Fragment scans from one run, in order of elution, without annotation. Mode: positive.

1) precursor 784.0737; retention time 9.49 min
strong (>30%): 117.0924 157.1060 157.1216 175.1354 233.1781 260.2398 389.2560 447.2996 505.3407 563.3850 564.3861 621.4257 679.4706 737.5145
medium (5-30%): 186.1259 215.1483 331.2146 570.5317

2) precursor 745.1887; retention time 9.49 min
strong (>30%): 742.5058 743.0090 745.1899
medium (5-30%): 175.1356 719.4969 743.5100
weak (<5%): 115.0759 117.0929 261.2437 380.2500 389.2538 447.2943 477.3589 496.8308 621.4323 719.9959 737.5074 741.9958

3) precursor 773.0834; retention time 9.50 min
strong (>30%): 115.0768 117.0924 157.1233 175.1342 186.1255 233.1767 331.2133 389.2555 447.2984 505.3421 563.3849 621.4258 679.4701 737.5131
medium (5-30%): 157.1049 313.2020 445.2822 503.3232

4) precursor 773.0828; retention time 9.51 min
strong (>30%): 115.0765 117.0928 157.1227 175.1348 233.1774 331.2141 389.2562 447.2991 505.3426 563.3844 621.4274 679.4698 737.5129
medium (5-30%): 157.1057 186.1261 313.2026 561.3715 771.5267

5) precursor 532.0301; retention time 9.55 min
strong (>30%): 532.0290
medium (5-30%): 128.1092 146.1187 161.0794 181.1222 203.0980 249.0620 261.1490 275.1657 276.1693 311.1519 337.1078 438.7978 512.4776 513.4731 530.3871 530.4454

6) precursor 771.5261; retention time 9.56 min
strong (>30%): 771.5278
medium (5-30%): 115.0766 117.0922 157.1239 175.1350 331.2124 387.2395 389.2565 445.2824 447.3010 503.3253 505.3420 563.3846 621.4254 679.4686 737.5123
weak (<5%): 99.0816 233.1781

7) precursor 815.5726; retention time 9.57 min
strong (>30%): 815.5722
medium (5-30%): 786.5500 787.0518
weak (<5%): 99.0823 117.0925 389.2535 447.2987 505.3428 563.3765 621.4230 634.5801 679.4609 680.4738 785.5463 787.5511 788.0539 812.5615 813.5834

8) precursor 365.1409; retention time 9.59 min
strong (>30%): 284.2985 365.1397
medium (5-30%): 149.0248 243.1023
weak (<5%): 105.0354 109.1015 285.3006 349.2100 363.1793

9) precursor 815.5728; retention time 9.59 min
strong (>30%): 815.5720
weak (<5%): 117.0929 175.1351 186.1262 233.1774 389.2540 447.2966 505.3452 563.3864 621.4296 634.5779 679.4728 737.5065 786.5520 787.0468 787.5486

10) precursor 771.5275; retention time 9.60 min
strong (>30%): 771.5276
medium (5-30%): 117.0923 447.2970 505.3434
weak (<5%): 99.0810 115.0760 175.1344 186.1245 233.1777 389.2563 445.2807 503.3273 563.3857 621.4308 679.4684 737.5103 748.5265 749.0197

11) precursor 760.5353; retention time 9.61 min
strong (>30%): 87.0457 99.0809 115.0761 117.0921 157.1232 175.1336 233.1768 280.2662 417.2505 438.2922 467.3127 475.2953 496.3373 580.5389 581.5382 757.5306 758.0297 758.5355

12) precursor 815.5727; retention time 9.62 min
strong (>30%): 815.5723
weak (<5%): 117.0920 175.1338 389.2569 447.2995 505.3432 563.3845 621.4281 634.5818 679.4732 737.5112 786.5543

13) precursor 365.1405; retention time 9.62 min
strong (>30%): 284.2992 365.1403
medium (5-30%): 109.1028 243.1042 285.3009
weak (<5%): 105.0380

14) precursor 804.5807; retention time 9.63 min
strong (>30%): 115.0765 117.0923 157.1045 157.1235 175.1349 186.1255 233.1777 389.2564 447.2997 505.3419 563.3824 621.4273 679.4714 737.5123 795.5549
medium (5-30%): 313.2027 331.2136 564.3862

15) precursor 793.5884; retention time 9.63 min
strong (>30%): 108.0871 115.0768 117.0923 137.1077 157.1236 175.1344 233.1774
medium (5-30%): 87.0465 99.0819 101.0985 166.1288 176.1372 215.1674 291.2171 309.2305 367.2738 425.3188 791.5795

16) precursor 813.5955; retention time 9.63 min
strong (>30%): 117.0930 175.1353 389.2542 447.2982 505.3411 563.3847 621.4293 634.5862 635.5909 652.5953 679.4680 737.5144
medium (5-30%): 157.1220 186.1260 233.1777 244.1685 448.3017 795.5479

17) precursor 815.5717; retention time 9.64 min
strong (>30%): 815.5728
weak (<5%): 117.0918 175.1342 389.2563 447.2989 505.3410 563.3843 621.4287 634.5868 635.5892 679.4686 737.5140

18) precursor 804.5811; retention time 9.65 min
strong (>30%): 115.0771 117.0927 157.1051 157.1237 175.1348 186.1259 233.1784 331.2124 389.2565 447.2983 505.3412 563.3834 621.4268 679.4698 737.5107 795.5547
medium (5-30%): 99.0815 313.2017

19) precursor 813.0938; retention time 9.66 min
strong (>30%): 117.0921 157.1043 157.1244 175.1340 186.1257 233.1764 389.2561 447.2981 505.3410 506.3452 563.3853 621.4256 634.5862 635.5897 652.5961 679.4690 737.5119 795.5558

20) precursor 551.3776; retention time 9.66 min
strong (>30%): 551.3762
medium (5-30%): 156.1021 549.4214
weak (<5%): 120.0818 126.0891 138.0923 139.0773 174.1140 175.1367 193.1239 203.0941 249.0633 265.1444 337.1121 338.1141 389.2565 536.4717 548.4047

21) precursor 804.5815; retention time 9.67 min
strong (>30%): 115.0765 117.0925 157.1044 157.1230 175.1347 186.1252 233.1766 331.2129 389.2552 447.2987 505.3412 563.3843 621.4270 679.4717 737.5128 795.5560
medium (5-30%): 99.0818 313.2025

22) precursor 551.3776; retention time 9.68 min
strong (>30%): 551.3765
medium (5-30%): 156.1020
weak (<5%): 126.0932 137.0979 138.0919 151.1107 174.0764 174.1161 183.1041 249.0620 261.1315 265.1468 389.2552 448.3011 505.3335 536.4745 548.4080 549.4173

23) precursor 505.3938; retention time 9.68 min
strong (>30%): 505.3931
weak (<5%): 107.0869 109.1030 445.3003 502.3505 503.2763 503.3152 503.3718

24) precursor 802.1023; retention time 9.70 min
strong (>30%): 115.0765 117.0924 157.1049 157.1231 175.1349 186.1254 233.1769 331.2128 389.2559 447.2985 505.3412 563.3836 621.4283 679.4703 737.5134 795.5561 800.5475
medium (5-30%): 313.2025

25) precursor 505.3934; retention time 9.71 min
strong (>30%): 505.3919
weak (<5%): 93.0681 261.1131 337.1062 503.3293 503.3785 503.4420

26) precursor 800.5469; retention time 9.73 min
strong (>30%): 117.0921 447.2991 800.5481
medium (5-30%): 99.0816 115.0762 175.1345 186.1263 233.1775 331.2123 389.2555 445.2824 505.3401 561.3674 563.3850 621.4290 679.4683 737.5117 795.5549

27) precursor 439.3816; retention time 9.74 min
strong (>30%): 439.3827
medium (5-30%): 437.2336
weak (<5%): 95.0865 121.1023 124.0863 159.1185 173.1329 179.1091 209.0791 237.1121

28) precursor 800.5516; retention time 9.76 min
strong (>30%): 800.5468
medium (5-30%): 115.0764 117.0920 157.1060 175.1347 233.1779 313.2013 389.2562 445.2827 447.3000 505.3405 561.3655 563.3841 621.4299 679.4681 737.5100 795.5560
weak (<5%): 186.1257

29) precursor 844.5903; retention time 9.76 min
strong (>30%): 844.5916
medium (5-30%): 815.5745 816.0741
weak (<5%): 117.0923 175.1360 233.1785 337.1046 389.2558 447.3034 505.3401 563.3810 621.4286 679.4803 795.5620 814.5591 816.5686 817.0762 841.6432

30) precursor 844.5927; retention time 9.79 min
strong (>30%): 844.5928
weak (<5%): 117.0933 157.1070 175.1343 186.1236 233.1779 337.1104 389.2525 447.2915 505.3343 563.3849 621.4305 679.4685 737.5117 795.5545 815.5637 816.0723 816.5659

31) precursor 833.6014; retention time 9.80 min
strong (>30%): 115.0770 117.0924 157.1051 157.1235 175.1359 186.1262 233.1773 389.2549 447.2977 505.3414 563.3857 621.4247 679.4680 737.5096 795.5537
medium (5-30%): 331.2114 448.3040 622.4269

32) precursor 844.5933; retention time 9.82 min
strong (>30%): 844.5924
weak (<5%): 117.0918 175.1348 186.1246 233.1758 389.2551 447.2974 505.3427 563.3818 621.4257 679.4689 737.5147 795.5504

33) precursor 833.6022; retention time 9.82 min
strong (>30%): 99.0821 115.0763 117.0922 157.1048 157.1217 175.1343 186.1261 233.1769 331.2113 389.2555 447.2972 505.3415 563.3813 621.4271 622.4330 679.4694 737.5114 795.5555

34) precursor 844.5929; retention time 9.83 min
strong (>30%): 844.5928
weak (<5%): 117.0920 175.1352 186.1255 233.1768 389.2565 447.2972 505.3405 563.3857 621.4283 679.4662 737.5160 795.5535

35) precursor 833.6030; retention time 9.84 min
strong (>30%): 115.0763 117.0927 157.1048 157.1238 175.1353 186.1254 233.1772 313.2008 389.2567 447.2993 505.3418 563.3831 621.4268 679.4684 737.5118 795.5575
medium (5-30%): 331.2123 622.4295

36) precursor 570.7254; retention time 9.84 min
strong (>30%): 570.7245
weak (<5%): 99.0848 115.0766 117.0919 156.1039 159.1194 174.1133 313.2067 315.1615 317.1733 389.2508 438.2910 447.2983 496.8530 505.3425 568.5029 568.7138

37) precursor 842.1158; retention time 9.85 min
strong (>30%): 117.0924 157.1050 175.1353 186.1259 233.1764 331.2117 389.2561 447.2984 505.3429 563.3829 621.4266 679.4727 737.5115 795.5523
medium (5-30%): 99.0813 157.1229 564.3923 738.5173

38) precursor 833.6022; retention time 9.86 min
strong (>30%): 99.0821 115.0772 117.0924 157.1046 157.1238 175.1345 186.1260 233.1770 331.2130 389.2559 447.2993 505.3411 563.3832 621.4268 679.4702 737.5125 795.5571
medium (5-30%): 680.4753

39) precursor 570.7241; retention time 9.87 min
strong (>30%): 570.7251
weak (<5%): 138.0926 156.1037 315.1584 317.1750 389.2522 395.3734 438.2890 447.2972 448.3055 505.3401 540.4717 550.4907 563.3875 568.4998

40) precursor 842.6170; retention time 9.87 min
strong (>30%): 115.0775 117.0920 157.1232 175.1348 186.1266 233.1774 389.2570 447.2982 505.3415 563.3843 621.4268 679.4737 737.5145 795.5557
medium (5-30%): 99.0818 506.3439 622.4305 680.4739

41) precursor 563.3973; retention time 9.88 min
strong (>30%): 561.4207
medium (5-30%): 389.2552 447.2983
weak (<5%): 115.0757 117.0943 157.1025 175.1343 313.2032 331.2156 380.2491 409.2723 409.7722 438.2942 448.3055 467.3117 467.8156 496.3337 505.3365

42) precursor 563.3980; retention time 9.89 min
strong (>30%): 561.4183
medium (5-30%): 117.0928 380.2516 389.2569 438.2920 447.3015 496.3372 505.3398
weak (<5%): 115.0764 175.1339 313.2019 331.2116 351.2309 409.2696 445.2833 448.3010 467.3150 503.3218

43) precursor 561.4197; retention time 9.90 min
strong (>30%): 561.4182
medium (5-30%): 117.0933 175.1337 186.1261 262.2558 313.2031 331.2154 351.2330 371.2432 380.2469 389.2537 409.2715 438.2933 447.2943 467.3111 496.3307 505.3406 559.4073

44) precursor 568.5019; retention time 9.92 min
strong (>30%): 138.0925 156.1039 568.4998
medium (5-30%): 93.0722 95.0509 126.0921 139.0787 139.0950 174.1145 282.2816 315.1581 337.1107 389.2565 447.2957 505.3357 550.4882 551.4894 563.3832

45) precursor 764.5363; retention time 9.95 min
strong (>30%): 764.5357
weak (<5%): 117.0929 175.1352 337.1118 380.2462 389.2563 409.2715 438.2938 447.2972 467.3123 496.3346 496.8324 525.3605 525.8589 612.4255 612.9210 679.4626 737.5179

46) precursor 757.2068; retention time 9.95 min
strong (>30%): 117.0920 175.1335 380.2484 389.2577 409.2719 409.7722 438.2928 438.7932 447.2982 467.3161 467.8168 496.3342 496.8339 505.3436 525.3585 554.3816 737.5124
medium (5-30%): 583.3953

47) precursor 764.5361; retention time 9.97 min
strong (>30%): 764.5352
weak (<5%): 99.0830 117.0910 351.2253 389.2563 409.2706 409.7760 438.2907 438.7938 447.2991 467.3142 496.3365 496.8374 525.3639 525.8569 554.3801 737.5223 761.5264

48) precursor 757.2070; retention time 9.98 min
strong (>30%): 175.1340 186.1242 351.2315 380.2488 389.2549 409.2712 409.7731 438.2905 438.7948 447.2997 467.3164 467.8155 496.3355 496.8352 505.3395 525.3569 554.3781 554.8778

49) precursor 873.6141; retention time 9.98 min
strong (>30%): 873.6126
weak (<5%): 117.0927 157.1055 157.1237 175.1343 389.2536 447.2985 505.3405 563.3827 621.4244 622.4295 679.4742 737.5190 795.5496 844.5898 845.0908 845.6067 853.5945

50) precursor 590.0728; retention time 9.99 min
strong (>30%): 590.0704
weak (<5%): 117.0933 235.1350 337.1064 365.1358 389.2589 409.2729 412.3732 447.2987 448.3017 467.3179 505.3335 506.3408 525.3591 563.3785 587.4282 588.3937 588.5154

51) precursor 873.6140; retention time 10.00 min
strong (>30%): 873.6148
weak (<5%): 99.0817 117.0915 157.1232 175.1354 186.1251 389.2545 447.2985 505.3408 563.3876 564.3824 621.4248 679.4689 737.5077 795.5574 844.5952 845.0928 845.5931

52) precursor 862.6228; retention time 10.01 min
strong (>30%): 99.0817 115.0766 117.0924 157.1050 157.1235 175.1338 186.1252 233.1767 331.2130 389.2543 447.2982 505.3390 563.3838 621.4252 679.4668 737.5116 795.5534 853.5942

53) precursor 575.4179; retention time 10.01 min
strong (>30%): 87.0452 99.0832 108.0869 115.0765 117.0924 157.1238 175.1356 291.1592 337.1095 365.1370 389.2536 447.2982 503.3244 505.3390 563.3837 573.4180
medium (5-30%): 137.1063 166.1298

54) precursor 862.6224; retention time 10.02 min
strong (>30%): 115.0767 117.0924 157.1049 157.1229 175.1346 186.1251 233.1765 389.2538 447.2973 505.3395 563.3827 564.3863 621.4269 679.4665 737.5110 738.5167 795.5531
medium (5-30%): 680.4694

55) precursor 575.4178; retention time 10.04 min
strong (>30%): 87.0452 99.0811 108.0874 115.0783 117.0919 157.1221 175.1348 233.1775 389.2563 447.2973 505.3396 563.3778 573.4274
medium (5-30%): 137.1056 166.1309 313.2030 429.2739 506.3434

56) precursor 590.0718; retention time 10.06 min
strong (>30%): 590.0712
weak (<5%): 117.0930 331.2106 380.2497 389.2577 447.2961 496.3332 505.3387 563.3843

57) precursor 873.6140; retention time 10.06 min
strong (>30%): 873.6143
weak (<5%): 117.0931 157.1039 175.1343 186.1260 233.1778 331.2141 389.2545 447.2993 505.3409 563.3842 621.4249 679.4688 680.4728 737.5120 795.5555 853.6019

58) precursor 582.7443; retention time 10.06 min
strong (>30%): 117.0926 175.1343 313.2018 331.2128 351.2291 380.2510 389.2561 409.2681 409.7722 438.2951 447.2993 467.3120 467.8186 496.3348 496.8342 505.3412 563.3861
medium (5-30%): 525.3557

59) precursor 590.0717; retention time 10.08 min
strong (>30%): 590.0718
weak (<5%): 117.0917 313.2036 389.2552 447.2968 505.3421 563.3845

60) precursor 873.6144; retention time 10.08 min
strong (>30%): 873.6136
weak (<5%): 117.0921 157.1053 175.1349 186.1258 389.2555 447.2986 505.3408 563.3849 621.4247 679.4680 737.5142 795.5558 853.5952

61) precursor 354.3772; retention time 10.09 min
strong (>30%): 354.3772
weak (<5%): 69.0713 88.0792 102.0924 109.1050 214.2179 352.2263

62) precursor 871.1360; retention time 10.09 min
strong (>30%): 99.0815 117.0920 157.1044 157.1234 175.1336 186.1246 233.1777 389.2547 447.3000 505.3409 563.3845 621.4259 622.4302 679.4704 680.4752 737.5125 795.5519 853.6039

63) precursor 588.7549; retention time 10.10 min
strong (>30%): 117.0910 175.1348 313.2057 331.2154 380.2498 389.2565 409.2729 447.2984 467.3169 496.3364 505.3413 563.3855
medium (5-30%): 380.7549 390.2560 438.7947 467.8163 503.3228 554.3758

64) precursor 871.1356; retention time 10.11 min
strong (>30%): 117.0924 157.1042 175.1350 186.1255 233.1771 389.2557 447.3008 505.3419 563.3838 564.3848 621.4263 622.4287 679.4698 737.5141 795.5551 853.5944
medium (5-30%): 157.1237 680.4795

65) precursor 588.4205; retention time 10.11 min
strong (>30%): 99.0813 117.0914 175.1357 313.2040 380.2477 389.2556 390.2532 438.2963 447.2972 448.3045 467.3176 467.8145 496.3323 505.3403 506.3424 558.0226 563.3884
medium (5-30%): 331.2114

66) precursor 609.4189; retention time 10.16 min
strong (>30%): 609.4200
weak (<5%): 157.1260 175.1342 337.1003 351.2300 365.1375 380.2447 387.2418 409.2689 423.3615 447.3013 496.3342 505.3400 506.3374 525.3547 563.3853 606.4562 607.4808

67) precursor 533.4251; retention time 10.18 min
strong (>30%): 531.3928 533.4229
medium (5-30%): 371.2964
weak (<5%): 123.0438 209.0812 249.1489 285.8137 318.8025 336.8075 363.7904 367.2059 379.8099 408.7961 530.4499

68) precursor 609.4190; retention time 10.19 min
strong (>30%): 609.4181
weak (<5%): 117.0910 175.1360 331.2124 380.2493 387.2368 389.2546 409.2724 411.3683 438.2924 447.2991 496.3320 505.3395 525.3595 563.3912 564.3964 606.4395 607.4684

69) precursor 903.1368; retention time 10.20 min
strong (>30%): 903.1378
medium (5-30%): 901.6277
weak (<5%): 117.0907 157.1040 175.1344 186.1259 233.1772 389.2534 447.2998 505.3417 506.3413 563.3755 621.4230 679.4695 737.5120 795.5563 853.6115 873.6105

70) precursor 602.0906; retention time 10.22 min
strong (>30%): 117.0925 175.1342 331.2129 351.2270 380.2495 380.7505 389.2551 409.2699 409.7739 438.2931 438.7939 447.2955 467.3132 467.8141 496.3328 505.3412 525.3549 563.3870

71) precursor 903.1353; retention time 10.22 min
strong (>30%): 903.1364
medium (5-30%): 901.6266
weak (<5%): 117.0922 175.1348 186.1284 215.1448 389.2555 447.2968 505.3415 561.3636 563.3813 621.4273 679.4659 680.4681 737.5132 738.5136 795.5489 853.5974

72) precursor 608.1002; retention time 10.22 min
strong (>30%): 117.0924 175.1346 331.2156 371.2466 380.2499 389.2543 409.2706 438.2936 447.2960 467.8153 505.3382 563.3852
medium (5-30%): 115.0753 313.2010 438.7942 496.3326 564.3876 605.4431

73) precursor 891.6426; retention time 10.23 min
strong (>30%): 115.0767 117.0923 157.1044 157.1236 175.1335 186.1246 233.1752 389.2564 447.2958 505.3394 563.3834 621.4247 679.4722 737.5091 738.5127 795.5562 853.5971 888.1185

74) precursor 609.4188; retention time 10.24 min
strong (>30%): 609.4188
weak (<5%): 117.0922 175.1327 313.2012 331.2112 389.2550 409.2742 438.2908 447.2976 467.3138 467.8135 505.3401 563.3812

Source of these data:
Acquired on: maXis
Run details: material: swab; dose: low
Study: International Space Station Swab Testing - Maxis
Repository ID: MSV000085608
